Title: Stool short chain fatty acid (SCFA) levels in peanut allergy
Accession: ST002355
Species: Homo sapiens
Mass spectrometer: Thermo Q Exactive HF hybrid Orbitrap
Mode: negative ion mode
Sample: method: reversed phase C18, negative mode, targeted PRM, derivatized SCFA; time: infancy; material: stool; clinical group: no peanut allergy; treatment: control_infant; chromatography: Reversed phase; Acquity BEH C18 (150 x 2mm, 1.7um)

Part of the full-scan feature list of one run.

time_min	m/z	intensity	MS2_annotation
8.63	300.099	2.6e5
8.67	307.142	1.2e5
8.73	187.073	6.2e4
8.80	455.094	6.9e4
8.81	310.160	1.6e5
8.81	187.073	6.5e4
8.81	387.106	1.7e6
8.81	423.083	9.0e4
8.86	205.937	7.1e4
8.87	187.073	5.9e4
8.90	187.073	6.2e4
8.98	165.978	7.8e4
9.01	472.159	5.9e4
9.03	187.073	7.5e4
9.03	174.030	5.2e4
9.03	170.056	1.9e5
9.06	187.073	1.0e5
9.09	401.122	2.5e5
9.12	215.129	1.6e5
9.13	266.115	9.4e5
9.15	187.073	8.5e4
9.15	341.126	5.7e4
9.18	187.073	7.2e4
9.26	187.073	1.1e5
9.26	174.030	5.5e4
9.26	206.076	5.2e4
9.26	265.148	6.0e4
9.31	283.131	5.3e4
9.33	187.073	8.1e4
9.36	339.110	6.6e4
9.38	184.062	4.3e5
9.38	170.056	2.5e5
9.38	239.105	1.9e5
9.38	187.073	1.1e5
9.38	241.121	8.0e4
9.38	228.052	6.0e4
9.38	272.080	5.8e4
9.38	191.076	5.7e4
9.38	161.056	5.6e4
9.39	245.228	4.8e5
9.39	327.121	9.4e4
9.39	167.036	6.7e4
9.39	354.133	6.5e4
9.39	202.081	6.3e4
9.39	229.092	6.2e4
9.39	158.056	6.2e4
9.39	333.122	5.9e4
9.39	238.110	5.8e4
9.39	180.088	5.8e4
9.39	251.069	5.6e4
9.39	209.058	5.5e4
9.39	295.131	5.5e4
9.39	366.144	5.4e4
9.39	350.149	5.3e4
9.40	203.939	1.8e5
9.40	231.181	1.7e5
9.40	359.141	9.1e4
9.41	280.131	3.5e5
9.41	329.193	1.3e5
9.42	245.160	6.1e7
9.42	244.154	8.0e6
9.42	281.137	2.7e6
9.42	246.158	6.5e5
9.42	229.165	5.7e5
9.42	491.329	3.5e5
9.42	313.148	3.4e5
9.42	308.157	2.5e5
9.42	242.176	1.8e5
9.42	291.166	1.6e5
9.42	343.128	1.1e5
9.42	343.138	6.8e4
9.42	228.159	6.3e4
9.42	330.177	6.0e4
9.42	458.071	5.7e4
9.43	243.148	8.6e5
9.43	242.142	1.5e5
9.43	390.084	1.0e5
9.43	282.128	8.8e4
9.43	205.109	6.4e4
9.43	304.117	5.9e4
9.43	312.142	5.2e4
9.44	184.028	7.5e4
9.47	187.073	1.1e5
9.47	245.230	1.1e5
9.48	236.104	2.0e6	C11H14N3O3-
9.50	266.105	5.8e4
9.55	187.073	1.1e5
9.56	331.080	2.0e5
9.57	277.009	5.8e4
9.58	187.073	7.8e4
9.60	300.099	1.4e5
9.60	355.128	5.2e4
9.60	171.067	8.6e5
9.60	189.041	1.4e5
9.60	187.073	1.3e5
9.60	276.110	1.2e5
9.60	154.040	6.7e4
9.60	174.030	6.4e4
9.60	228.053	6.1e4
9.60	237.063	5.7e4
